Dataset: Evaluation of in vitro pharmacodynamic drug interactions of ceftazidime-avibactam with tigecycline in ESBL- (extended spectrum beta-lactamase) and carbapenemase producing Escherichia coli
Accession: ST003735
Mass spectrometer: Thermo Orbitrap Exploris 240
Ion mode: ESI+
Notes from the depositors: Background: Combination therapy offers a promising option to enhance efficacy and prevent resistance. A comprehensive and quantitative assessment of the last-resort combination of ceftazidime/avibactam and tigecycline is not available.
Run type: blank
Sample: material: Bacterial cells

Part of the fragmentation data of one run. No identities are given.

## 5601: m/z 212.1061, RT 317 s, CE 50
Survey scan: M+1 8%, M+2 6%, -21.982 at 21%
58.065|1.00
93.938|0.78
169.889|0.70

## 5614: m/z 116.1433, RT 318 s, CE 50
70.065|1.00

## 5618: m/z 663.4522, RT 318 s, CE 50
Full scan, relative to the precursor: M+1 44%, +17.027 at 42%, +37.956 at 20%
495.267|1.00
519.528|0.68
225.848|0.59
109.973|0.56

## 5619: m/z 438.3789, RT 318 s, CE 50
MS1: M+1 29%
346.241|1.00
105.003|1.00
119.867|0.87
128.110|0.76
126.832|0.75

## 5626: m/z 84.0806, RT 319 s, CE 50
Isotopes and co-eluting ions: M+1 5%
84.081|1.00
56.049|0.21

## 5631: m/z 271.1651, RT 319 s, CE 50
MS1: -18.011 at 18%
228.417|1.00
228.444|0.09
121.757|0.08
174.053|0.07
76.895|0.07
83.041|0.07
68.214|0.07
95.356|0.06

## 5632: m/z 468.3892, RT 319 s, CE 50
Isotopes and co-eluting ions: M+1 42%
228.424|1.00
384.270|0.41
85.721|0.36
399.401|0.33
52.851|0.32
86.375|0.32

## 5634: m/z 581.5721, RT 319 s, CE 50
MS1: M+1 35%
228.434|1.00
228.401|0.98
79.454|0.31
174.563|0.30
187.427|0.28
132.777|0.28
63.074|0.24

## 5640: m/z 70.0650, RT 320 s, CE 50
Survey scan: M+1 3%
70.065|1.00
43.035|0.03

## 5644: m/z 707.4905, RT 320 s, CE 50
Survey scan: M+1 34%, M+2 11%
228.411|1.00
120.218|0.16
251.978|0.16
85.306|0.16
378.701|0.14
153.346|0.13

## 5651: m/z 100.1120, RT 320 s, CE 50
45.962|1.00
56.049|0.98
86.927|0.92
87.954|0.92
76.948|0.90
47.938|0.88
74.021|0.87
66.086|0.87
74.944|0.86
44.941|0.79
63.912|0.79
50.907|0.77
43.939|0.73

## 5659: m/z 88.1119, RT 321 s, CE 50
46.065|1.00
88.112|0.75
69.093|0.71

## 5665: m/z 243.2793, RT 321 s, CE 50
128.888|1.00
158.146|0.93
154.875|0.88
85.034|0.85

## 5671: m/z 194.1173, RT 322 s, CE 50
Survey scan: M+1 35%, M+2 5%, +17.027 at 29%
135.044|1.00
107.049|0.31
194.117|0.28
84.517|0.27
54.738|0.26

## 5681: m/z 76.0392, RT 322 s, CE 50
69.007|1.00
62.154|0.91
51.682|0.86
65.239|0.77
61.461|0.71

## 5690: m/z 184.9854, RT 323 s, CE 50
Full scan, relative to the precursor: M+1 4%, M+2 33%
143.095|1.00
138.149|0.91
61.689|0.91
75.337|0.89
48.704|0.88
69.347|0.86
79.045|0.83

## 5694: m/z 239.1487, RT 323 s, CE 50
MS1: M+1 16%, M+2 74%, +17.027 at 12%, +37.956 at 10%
228.423|1.00
106.016|0.19
93.136|0.19
135.272|0.17

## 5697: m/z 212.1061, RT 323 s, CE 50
58.065|1.00
178.396|0.79

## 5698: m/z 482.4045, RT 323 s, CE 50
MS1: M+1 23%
228.402|1.00
228.435|0.75
74.545|0.30
262.085|0.29
108.261|0.28
54.289|0.27
59.545|0.26
82.718|0.26
219.051|0.25

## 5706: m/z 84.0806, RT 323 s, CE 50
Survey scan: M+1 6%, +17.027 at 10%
84.081|1.00
76.998|0.30

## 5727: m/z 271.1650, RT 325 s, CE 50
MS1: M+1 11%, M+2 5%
228.417|1.00
74.505|0.14
89.543|0.13
62.224|0.12
203.573|0.12
57.552|0.12
112.418|0.12
63.919|0.11

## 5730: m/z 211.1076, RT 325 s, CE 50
98.060|1.00

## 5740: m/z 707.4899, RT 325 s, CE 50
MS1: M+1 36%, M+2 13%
228.431|1.00
228.398|0.49
106.804|0.12
122.862|0.12
108.095|0.10
282.397|0.10
116.124|0.09

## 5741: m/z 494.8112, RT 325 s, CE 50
228.424|1.00
355.865|0.29
167.621|0.29
333.315|0.26
81.162|0.25
96.943|0.22
337.491|0.22

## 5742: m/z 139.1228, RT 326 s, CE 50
139.123|1.00
48.915|0.45
57.932|0.43

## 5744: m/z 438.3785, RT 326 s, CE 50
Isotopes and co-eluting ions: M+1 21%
228.418|1.00
120.408|0.08
111.085|0.08
57.746|0.06
242.932|0.06
125.787|0.05

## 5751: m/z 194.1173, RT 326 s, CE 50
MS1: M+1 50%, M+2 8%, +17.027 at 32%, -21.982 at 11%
135.044|1.00
194.119|0.39
77.946|0.33
128.372|0.32
67.850|0.31
57.242|0.31
115.377|0.30
60.117|0.29

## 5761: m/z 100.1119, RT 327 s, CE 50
50.664|1.00
42.815|0.97
59.100|0.95
66.626|0.90
59.411|0.85

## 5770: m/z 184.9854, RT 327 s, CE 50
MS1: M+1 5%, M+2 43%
127.001|1.00
65.433|0.99
44.372|0.95
64.586|0.92
66.493|0.86

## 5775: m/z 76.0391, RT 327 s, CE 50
42.516|1.00
66.108|0.97
67.597|0.92
64.588|0.90
66.571|0.90
49.058|0.90
61.484|0.89
49.084|0.88
61.378|0.88
60.094|0.87
70.721|0.87
42.360|0.87
60.307|0.86
53.669|0.86
64.541|0.83
42.350|0.83
60.003|0.82
44.944|0.80
59.917|0.79
51.992|0.78
67.079|0.78
43.066|0.75

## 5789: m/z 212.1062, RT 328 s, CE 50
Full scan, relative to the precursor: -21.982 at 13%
58.065|1.00
47.503|0.70
55.637|0.67
107.460|0.64
54.302|0.64
104.972|0.63

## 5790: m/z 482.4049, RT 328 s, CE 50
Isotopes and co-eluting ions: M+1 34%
228.418|1.00
52.904|0.16
162.774|0.15
262.574|0.13
314.672|0.13
66.823|0.13
62.688|0.13
74.904|0.12

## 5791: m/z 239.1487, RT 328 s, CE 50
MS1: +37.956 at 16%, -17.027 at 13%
228.422|1.00
129.088|0.26
58.496|0.24
53.326|0.23
53.759|0.22
75.869|0.22

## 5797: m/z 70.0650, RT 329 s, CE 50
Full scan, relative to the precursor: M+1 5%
70.065|1.00

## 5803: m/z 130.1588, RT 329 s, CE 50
84.045|1.00
84.081|0.72
75.052|0.26
130.159|0.26

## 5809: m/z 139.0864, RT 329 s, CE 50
43.367|1.00

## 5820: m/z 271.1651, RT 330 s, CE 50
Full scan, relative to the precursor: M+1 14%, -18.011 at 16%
228.426|1.00
132.841|0.21
70.065|0.20
80.267|0.19
98.829|0.19

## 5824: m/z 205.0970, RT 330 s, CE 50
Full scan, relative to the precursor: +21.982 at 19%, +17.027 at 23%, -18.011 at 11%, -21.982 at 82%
97.364|1.00
48.543|0.94
63.250|0.87
161.498|0.86
133.652|0.85
76.519|0.82
66.429|0.80

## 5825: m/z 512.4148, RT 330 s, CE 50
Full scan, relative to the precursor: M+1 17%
228.423|1.00
132.439|0.50
131.611|0.49
123.705|0.48
173.823|0.48
127.938|0.48
55.926|0.43

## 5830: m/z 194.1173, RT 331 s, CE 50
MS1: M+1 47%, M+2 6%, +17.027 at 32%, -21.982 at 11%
135.044|1.00
52.526|0.33
101.698|0.33
120.920|0.32
111.739|0.31
70.384|0.31

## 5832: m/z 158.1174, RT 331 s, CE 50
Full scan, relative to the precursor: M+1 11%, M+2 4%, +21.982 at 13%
152.368|1.00

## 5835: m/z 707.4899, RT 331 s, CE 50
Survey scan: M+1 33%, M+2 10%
228.407|1.00
573.430|0.25
253.666|0.20
149.383|0.20
138.614|0.19
139.697|0.18
207.223|0.18
325.138|0.18

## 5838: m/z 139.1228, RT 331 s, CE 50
139.123|1.00
70.065|0.91

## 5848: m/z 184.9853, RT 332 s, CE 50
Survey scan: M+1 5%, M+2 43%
127.270|1.00
55.148|0.78
47.315|0.72
51.096|0.69
175.979|0.69
87.588|0.68

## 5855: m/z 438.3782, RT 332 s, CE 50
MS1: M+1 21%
228.421|1.00
187.554|0.34
50.351|0.33
68.076|0.33
76.672|0.30
82.880|0.30
330.256|0.29

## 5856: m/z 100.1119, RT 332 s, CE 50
46.550|1.00
51.693|0.92
42.167|0.89
73.448|0.83

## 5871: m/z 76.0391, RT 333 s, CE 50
46.186|1.00

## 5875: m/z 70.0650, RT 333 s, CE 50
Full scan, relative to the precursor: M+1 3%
70.065|1.00
55.618|0.03

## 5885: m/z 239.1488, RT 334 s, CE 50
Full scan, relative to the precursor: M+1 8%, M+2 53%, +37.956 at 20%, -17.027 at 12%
228.410|1.00
228.440|0.12
196.536|0.08
112.067|0.08
94.231|0.07

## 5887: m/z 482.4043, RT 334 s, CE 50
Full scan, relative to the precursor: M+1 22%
146.938|1.00
201.037|0.98
115.078|0.89
152.825|0.88
180.797|0.86

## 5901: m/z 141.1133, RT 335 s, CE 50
72.081|1.00
118.539|0.78
45.172|0.69

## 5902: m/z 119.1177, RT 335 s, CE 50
68.095|1.00
80.551|0.87

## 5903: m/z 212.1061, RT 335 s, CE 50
97.189|1.00
69.913|1.00
94.020|0.93
110.575|0.93
90.121|0.92
63.280|0.91

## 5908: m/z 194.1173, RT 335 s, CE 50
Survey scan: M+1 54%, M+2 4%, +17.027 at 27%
135.044|1.00
58.325|0.45
45.184|0.44
112.236|0.43
53.611|0.43
49.469|0.39

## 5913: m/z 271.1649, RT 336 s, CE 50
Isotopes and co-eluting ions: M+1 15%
228.426|1.00
228.395|0.29
158.756|0.15
225.476|0.15
242.652|0.14
210.516|0.14
101.701|0.13
70.066|0.13

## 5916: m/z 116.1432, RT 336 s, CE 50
70.065|1.00
84.918|0.03
41.058|0.03
82.063|0.03

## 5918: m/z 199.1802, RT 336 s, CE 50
86.540|1.00
86.263|0.93
45.316|0.86
145.910|0.85

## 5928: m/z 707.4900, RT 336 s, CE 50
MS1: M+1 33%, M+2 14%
134.928|1.00
97.936|0.98
363.374|0.87
335.779|0.86
449.174|0.85

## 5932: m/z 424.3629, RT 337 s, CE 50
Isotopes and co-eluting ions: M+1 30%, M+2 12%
133.159|1.00
131.891|0.76
221.922|0.74
82.076|0.68

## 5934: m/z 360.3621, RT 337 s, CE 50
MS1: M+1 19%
91.054|1.00
228.428|0.98
62.099|0.61
205.971|0.55
198.624|0.53
65.725|0.49
123.557|0.49
95.350|0.48

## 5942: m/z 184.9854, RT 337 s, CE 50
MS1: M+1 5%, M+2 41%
42.815|1.00
50.312|0.92
42.527|0.88
56.130|0.82
125.222|0.81
42.446|0.79
42.962|0.78

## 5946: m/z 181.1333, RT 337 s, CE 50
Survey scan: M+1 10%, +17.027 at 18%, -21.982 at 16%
85.359|1.00
129.163|0.89
52.760|0.85

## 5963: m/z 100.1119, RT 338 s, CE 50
45.543|1.00
74.986|0.90
42.997|0.89
